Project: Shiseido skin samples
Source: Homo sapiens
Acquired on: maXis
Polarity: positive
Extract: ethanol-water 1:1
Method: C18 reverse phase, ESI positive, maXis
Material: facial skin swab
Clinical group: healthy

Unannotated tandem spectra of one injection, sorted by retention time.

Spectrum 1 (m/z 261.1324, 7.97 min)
215.891 (89)
238.925 (127)
261.134 (1000)

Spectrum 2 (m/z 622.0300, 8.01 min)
212.922 (224)
254.928 (306)
288.862 (177)
300.881 (205)
309.206 (360)
314.983 (180)
400.036 (110)
432.994 (177)
459.725 (189)
520.692 (214)
540.014 (230)
559.622 (218)
560.658 (265)
622.030 (1000)

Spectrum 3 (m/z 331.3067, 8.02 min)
127.094 (165)
150.065 (224)
162.908 (172)
163.118 (144)
167.102 (123)
233.231 (208)
284.811 (259)
288.864 (142)
295.283 (123)
298.902 (147)
308.901 (194)
308.936 (151)
329.192 (130)
331.302 (1000)

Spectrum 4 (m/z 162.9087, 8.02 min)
161.966 (276)
162.057 (336)
162.097 (181)
162.908 (1000)
163.022 (35)

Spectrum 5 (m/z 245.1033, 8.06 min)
124.087 (285)
170.084 (301)
221.155 (261)
238.927 (410)
240.134 (253)
245.102 (1000)

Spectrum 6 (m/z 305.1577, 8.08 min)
212.880 (101)
218.888 (146)
261.082 (134)
281.886 (24)
281.914 (85)
285.272 (195)
305.159 (1000)

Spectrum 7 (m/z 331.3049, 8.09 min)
95.010 (204)
164.904 (70)
218.870 (149)
254.842 (178)
270.846 (112)
272.143 (187)
284.814 (97)
289.094 (138)
294.863 (121)
311.887 (119)
313.291 (336)
314.815 (171)
329.202 (101)
331.307 (1000)

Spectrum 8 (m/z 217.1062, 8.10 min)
113.908 (134)
217.106 (1000)

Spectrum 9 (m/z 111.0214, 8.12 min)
97.008 (825)
100.009 (1000)

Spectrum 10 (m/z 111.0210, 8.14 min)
100.012 (1000)
101.012 (672)

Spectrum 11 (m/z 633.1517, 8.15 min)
190.936 (66)
209.038 (53)
225.057 (53)
281.055 (68)
284.817 (57)
301.051 (115)
358.061 (62)
373.104 (60)
374.090 (67)
389.082 (71)
407.725 (52)
612.426 (55)
619.372 (54)
633.149 (1000)

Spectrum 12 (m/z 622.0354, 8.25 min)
219.905 (230)
252.871 (304)
285.809 (163)
363.185 (224)
422.799 (199)
437.882 (147)
442.701 (196)
454.779 (153)
477.753 (199)
488.806 (163)
553.889 (227)
565.624 (206)
575.813 (153)
622.032 (1000)

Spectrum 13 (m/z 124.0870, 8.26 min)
123.059 (9)
123.094 (141)
123.966 (18)
124.036 (103)
124.087 (1000)
124.153 (31)

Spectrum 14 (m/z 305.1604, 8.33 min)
138.904 (90)
265.894 (74)
279.908 (284)
281.904 (87)
282.894 (52)
303.143 (90)
305.159 (1000)

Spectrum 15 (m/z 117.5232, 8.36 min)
100.075 (1000)

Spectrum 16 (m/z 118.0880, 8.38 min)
116.969 (150)
118.085 (1000)
118.113 (122)

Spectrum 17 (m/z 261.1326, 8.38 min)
166.151 (103)
192.875 (105)
201.125 (92)
221.102 (75)
261.131 (1000)

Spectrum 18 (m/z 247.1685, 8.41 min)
80.943 (267)
81.038 (39)
124.089 (1000)
149.109 (285)

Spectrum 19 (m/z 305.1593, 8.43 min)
80.948 (91)
180.918 (112)
234.906 (92)
252.958 (119)
263.891 (111)
269.864 (95)
286.805 (100)
287.333 (47)
303.137 (100)
305.155 (1000)

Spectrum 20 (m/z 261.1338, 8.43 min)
125.029 (80)
175.141 (38)
184.888 (122)
218.111 (77)
261.132 (1000)

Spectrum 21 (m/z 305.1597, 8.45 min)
195.118 (168)
203.014 (748)
262.895 (1000)
263.885 (185)
264.887 (454)
270.928 (462)
281.895 (488)
303.141 (672)

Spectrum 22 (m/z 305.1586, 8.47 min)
138.909 (81)
162.904 (86)
206.212 (44)
217.887 (94)
236.065 (239)
285.810 (55)
291.086 (80)
303.135 (70)
305.157 (1000)

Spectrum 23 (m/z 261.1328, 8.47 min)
233.896 (110)
254.912 (74)
261.131 (1000)

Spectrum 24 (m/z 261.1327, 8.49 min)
162.102 (106)
179.076 (115)
202.061 (50)
215.873 (112)
219.157 (72)
238.885 (58)
261.132 (1000)

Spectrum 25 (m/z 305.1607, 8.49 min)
162.915 (87)
236.040 (56)
238.879 (114)
263.883 (150)
281.899 (178)
303.188 (119)
305.158 (1000)

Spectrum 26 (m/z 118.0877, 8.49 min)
118.086 (1000)

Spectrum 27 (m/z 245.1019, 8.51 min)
161.013 (172)
162.962 (195)
186.059 (49)
202.111 (266)
206.140 (229)
243.123 (311)
245.103 (1000)

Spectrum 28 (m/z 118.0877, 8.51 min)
107.004 (156)
118.087 (1000)

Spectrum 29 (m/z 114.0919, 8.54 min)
114.073 (1000)
114.094 (327)
114.417 (124)

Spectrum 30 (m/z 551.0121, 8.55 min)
190.901 (688)
219.209 (247)
284.827 (324)
287.032 (255)
319.932 (224)
321.085 (224)
371.224 (282)
384.735 (618)
528.141 (293)
528.477 (278)
528.510 (371)
537.005 (1000)
537.989 (355)
538.502 (336)

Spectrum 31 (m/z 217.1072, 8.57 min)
151.938 (1000)

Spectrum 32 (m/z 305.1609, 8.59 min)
170.086 (874)
182.912 (497)
248.895 (448)
262.902 (553)
263.889 (1000)
281.905 (811)
283.893 (427)
288.829 (490)
303.108 (483)
303.187 (504)

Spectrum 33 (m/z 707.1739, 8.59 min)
168.107 (54)
175.051 (42)
175.136 (51)
277.298 (45)
297.081 (43)
355.080 (40)
361.026 (37)
371.104 (77)
373.107 (37)
399.061 (42)
431.089 (55)
536.968 (49)
622.746 (44)
707.168 (1000)

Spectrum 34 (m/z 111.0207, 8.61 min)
99.948 (1000)

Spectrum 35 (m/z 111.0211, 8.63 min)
97.063 (1000)

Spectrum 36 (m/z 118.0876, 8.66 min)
118.086 (1000)

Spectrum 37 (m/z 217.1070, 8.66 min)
217.107 (1000)
217.145 (175)

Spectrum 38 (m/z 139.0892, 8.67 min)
80.947 (661)
119.956 (1000)

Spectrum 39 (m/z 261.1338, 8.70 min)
90.975 (52)
91.978 (116)
246.153 (40)
254.909 (33)
261.133 (1000)

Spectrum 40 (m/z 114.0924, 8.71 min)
95.061 (43)
114.091 (1000)

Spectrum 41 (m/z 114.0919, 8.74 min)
114.061 (281)
114.094 (1000)

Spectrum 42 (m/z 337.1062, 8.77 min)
218.867 (277)
293.136 (137)
296.157 (184)
335.165 (96)
335.255 (111)
335.297 (135)
337.106 (1000)

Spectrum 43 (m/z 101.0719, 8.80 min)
97.100 (159)
101.071 (1000)

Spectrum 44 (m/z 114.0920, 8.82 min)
114.074 (158)
114.091 (1000)

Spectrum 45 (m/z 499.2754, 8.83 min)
167.920 (67)
282.983 (47)
284.813 (113)
302.825 (42)
328.923 (45)
346.789 (43)
367.173 (39)
420.205 (39)
424.737 (40)
451.266 (42)
464.338 (38)
496.255 (41)
497.376 (52)
499.272 (1000)

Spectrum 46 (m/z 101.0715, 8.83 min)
101.072 (1000)
101.097 (180)
101.114 (111)

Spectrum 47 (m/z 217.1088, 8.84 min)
90.976 (162)
153.933 (233)
162.121 (157)
174.966 (122)
177.102 (182)
217.107 (1000)

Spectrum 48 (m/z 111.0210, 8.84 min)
88.003 (1000)

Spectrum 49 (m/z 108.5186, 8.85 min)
108.113 (1000)

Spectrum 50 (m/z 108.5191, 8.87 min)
108.047 (866)
108.513 (1000)

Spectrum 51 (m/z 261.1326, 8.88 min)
175.100 (65)
193.141 (64)
219.121 (88)
238.909 (118)
261.133 (1000)

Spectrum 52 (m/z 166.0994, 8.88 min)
97.041 (339)
119.955 (268)
124.084 (711)
125.080 (406)
148.089 (372)
166.100 (1000)

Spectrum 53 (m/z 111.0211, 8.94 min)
102.082 (410)
109.020 (1000)

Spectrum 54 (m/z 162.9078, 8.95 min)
107.072 (693)
144.991 (1000)

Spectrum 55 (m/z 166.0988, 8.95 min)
82.066 (197)
106.904 (109)
111.072 (157)
124.087 (148)
125.084 (180)
166.102 (1000)

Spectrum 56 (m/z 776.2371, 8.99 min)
167.055 (199)
223.069 (159)
281.047 (151)
297.082 (162)
299.061 (348)
341.015 (155)
355.073 (398)
356.069 (220)
359.030 (219)
371.101 (1000)
372.101 (454)
429.094 (172)
503.115 (182)
519.134 (164)

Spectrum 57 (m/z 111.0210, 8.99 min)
110.097 (310)
111.057 (413)
111.093 (1000)

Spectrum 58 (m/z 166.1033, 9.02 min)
95.059 (379)
124.087 (1000)
125.084 (643)
141.063 (362)

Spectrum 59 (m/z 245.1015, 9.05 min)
112.038 (156)
162.902 (199)
181.993 (250)
199.115 (125)
201.050 (62)
210.817 (165)
243.289 (222)
245.105 (1000)

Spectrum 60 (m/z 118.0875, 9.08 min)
118.087 (1000)

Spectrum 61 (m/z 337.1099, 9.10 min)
84.055 (771)
168.063 (1000)
211.114 (229)
308.872 (514)
333.238 (734)

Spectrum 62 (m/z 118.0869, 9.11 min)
98.960 (223)
118.089 (1000)

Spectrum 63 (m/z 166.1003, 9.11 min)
125.098 (731)
148.089 (1000)
149.075 (593)
164.114 (448)

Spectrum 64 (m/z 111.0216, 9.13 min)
97.956 (1000)

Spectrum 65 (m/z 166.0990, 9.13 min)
124.089 (347)
137.108 (199)
150.066 (214)
166.102 (1000)

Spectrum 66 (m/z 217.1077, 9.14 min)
133.931 (102)
174.953 (373)
183.120 (1000)
188.118 (686)
200.926 (415)

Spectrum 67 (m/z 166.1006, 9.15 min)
83.056 (30)
124.088 (323)
125.082 (115)
126.064 (79)
149.072 (120)
166.100 (1000)

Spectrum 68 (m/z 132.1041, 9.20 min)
86.097 (447)
98.966 (146)
101.011 (302)
109.018 (57)
111.021 (375)
132.105 (1000)

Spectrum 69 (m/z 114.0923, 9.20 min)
113.031 (48)
114.092 (1000)

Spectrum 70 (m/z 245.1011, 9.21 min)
206.097 (196)
245.097 (1000)

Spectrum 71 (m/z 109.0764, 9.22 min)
108.069 (134)
109.044 (131)
109.075 (1000)

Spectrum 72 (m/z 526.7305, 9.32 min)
132.993 (204)
162.994 (193)
190.904 (1000)
192.942 (36)
208.912 (456)
209.913 (219)
225.015 (125)
386.973 (132)
508.745 (115)
509.411 (193)
523.593 (38)

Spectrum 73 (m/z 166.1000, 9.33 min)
108.044 (163)
124.087 (471)
125.047 (21)
150.112 (118)
166.100 (1000)

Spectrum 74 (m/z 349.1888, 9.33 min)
182.872 (691)
190.903 (496)
201.032 (423)
207.058 (130)
247.164 (1000)
264.983 (602)
281.098 (585)
347.207 (699)

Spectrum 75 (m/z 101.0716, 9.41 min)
89.008 (123)
101.072 (1000)

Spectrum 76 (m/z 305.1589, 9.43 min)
139.050 (42)
140.972 (34)
158.967 (21)
177.107 (34)
263.891 (24)
264.892 (22)
281.906 (18)
282.972 (13)
289.276 (25)
297.299 (31)
303.150 (7)
305.158 (1000)

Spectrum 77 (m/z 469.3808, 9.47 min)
175.041 (204)
243.941 (119)
255.885 (175)
258.971 (176)
279.175 (93)
287.177 (262)
288.177 (124)
298.925 (86)
299.078 (86)
300.171 (107)
308.842 (136)
425.177 (122)
467.338 (107)
469.385 (1000)

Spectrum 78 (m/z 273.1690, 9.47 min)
80.949 (229)
190.103 (188)
213.117 (62)
247.965 (194)
273.167 (1000)

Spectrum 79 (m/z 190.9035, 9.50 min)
162.915 (180)
174.101 (186)
175.144 (64)
190.903 (1000)

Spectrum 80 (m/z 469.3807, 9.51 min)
80.944 (53)
82.945 (90)
240.967 (89)
287.182 (104)
299.972 (86)
300.073 (23)
411.271 (55)
425.204 (94)
429.857 (44)
465.186 (34)
466.248 (18)
467.346 (28)
469.381 (1000)

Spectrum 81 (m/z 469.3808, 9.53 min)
170.989 (92)
216.099 (78)
231.008 (67)
254.876 (42)
284.914 (46)
297.141 (68)
300.909 (40)
333.040 (21)
355.149 (63)
443.993 (50)
450.389 (62)
469.380 (1000)

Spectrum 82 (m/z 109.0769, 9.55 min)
83.995 (124)
109.076 (1000)

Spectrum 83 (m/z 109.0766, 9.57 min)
90.516 (155)
109.075 (1000)

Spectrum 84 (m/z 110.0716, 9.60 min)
90.504 (50)
98.511 (168)
110.072 (1000)

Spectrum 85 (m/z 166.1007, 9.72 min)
124.086 (573)
125.072 (265)
166.098 (1000)

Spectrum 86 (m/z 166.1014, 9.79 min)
125.070 (90)
166.103 (1000)

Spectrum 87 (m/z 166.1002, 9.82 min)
81.043 (133)
83.060 (273)
123.096 (318)
124.087 (315)
148.091 (260)
149.094 (354)
166.104 (1000)

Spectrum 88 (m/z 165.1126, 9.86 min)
147.193 (1000)

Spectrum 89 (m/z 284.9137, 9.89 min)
148.936 (83)
158.961 (196)
158.975 (146)
215.889 (196)
216.924 (1000)
218.913 (106)
243.884 (223)
253.911 (199)
267.142 (362)

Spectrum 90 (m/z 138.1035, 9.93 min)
101.946 (276)
138.106 (1000)

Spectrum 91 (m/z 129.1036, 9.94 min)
128.082 (940)
128.107 (548)
129.105 (726)
129.121 (1000)
